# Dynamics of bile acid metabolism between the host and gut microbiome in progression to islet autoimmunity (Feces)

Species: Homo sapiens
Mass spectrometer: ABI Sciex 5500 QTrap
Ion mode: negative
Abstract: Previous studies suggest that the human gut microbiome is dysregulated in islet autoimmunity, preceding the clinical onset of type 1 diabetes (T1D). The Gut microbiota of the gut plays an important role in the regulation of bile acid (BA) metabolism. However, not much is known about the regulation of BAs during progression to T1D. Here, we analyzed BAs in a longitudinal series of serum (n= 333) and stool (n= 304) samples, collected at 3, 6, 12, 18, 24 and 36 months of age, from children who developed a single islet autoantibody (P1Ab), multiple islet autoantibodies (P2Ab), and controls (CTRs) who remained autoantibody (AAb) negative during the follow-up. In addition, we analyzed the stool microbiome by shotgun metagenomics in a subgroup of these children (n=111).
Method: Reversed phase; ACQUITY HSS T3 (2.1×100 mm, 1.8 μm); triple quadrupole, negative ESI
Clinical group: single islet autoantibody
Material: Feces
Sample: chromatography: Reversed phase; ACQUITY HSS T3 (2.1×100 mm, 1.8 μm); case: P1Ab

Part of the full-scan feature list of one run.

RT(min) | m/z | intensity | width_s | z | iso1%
9.70 | 124.002 | 9.6e1 | 3 | - | -
9.71 | 74.004 | 1.2e2 | 8 | - | -
9.79 | 389.200 | 7.9e2 | 5 | - | -
9.80 | 74.005 | 8.1e1 | 8 | - | -
9.92 | 389.200 | 5.0e2 | 5 | - | -
10.02 | 391.304 | 1.4e4 | 6 | - | -
10.08 | 389.200 | 1.6e4 | 5 | - | -
10.08 | 375.301 | 4.9e1 | 6 | - | -
10.14 | 74.005 | 4.5e1 | 4 | - | -
10.28 | 124.002 | 8.0e1 | 5 | - | -
10.32 | 391.300 | 1.3e4 | 5 | - | -
10.33 | 391.304 | 1.2e4 | 6 | - | -
10.44 | 389.200 | 2.2e2 | 7 | - | -
10.66 | 395.300 | 1.7e5 | 6 | - | -
10.68 | 391.303 | 1.6e5 | 5 | - | -
10.68 | 391.300 | 1.5e5 | 6 | - | -
10.70 | 391.304 | 1.5e5 | 5 | - | -
10.80 | 347.100 | 1.2e2 | 8 | - | -
10.98 | 74.002 | 5.2e1 | 10 | - | -
11.11 | 391.300 | 1.4e4 | 9 | - | -
11.14 | 74.002 | 4.6e2 | 6 | - | -
11.22 | 391.303 | 1.7e4 | 15 | - | -
11.22 | 391.305 | 1.5e4 | 7 | - | -
11.25 | 347.100 | 9.3e3 | 6 | - | -
11.27 | 343.200 | 3.0e6 | 6 | - | -
11.42 | 74.002 | 2.3e5 | 5 | - | -
11.69 | 391.306 | 7.5e3 | 7 | - | -
11.94 | 389.300 | 9.6e5 | 5 | - | -
11.94 | 391.308 | 5.9e5 | 5 | - | -
11.95 | 391.306 | 6.0e5 | 5 | - | -
11.95 | 391.307 | 6.0e5 | 5 | - | -
14.30 | 395.302 | 4.2e4 | 7 | - | -
14.32 | 395.301 | 6.5e4 | 6 | - | -
14.33 | 391.302 | 5.7e6 | 6 | - | -
14.33 | 391.301 | 1.4e6 | 6 | - | -
14.77 | 395.302 | 9.5e4 | 5 | - | -
14.79 | 391.302 | 7.9e4 | 6 | - | -
17.66 | 379.300 | 2.2e5 | 4 | - | -
17.68 | 375.300 | 1.4e4 | 5 | - | -
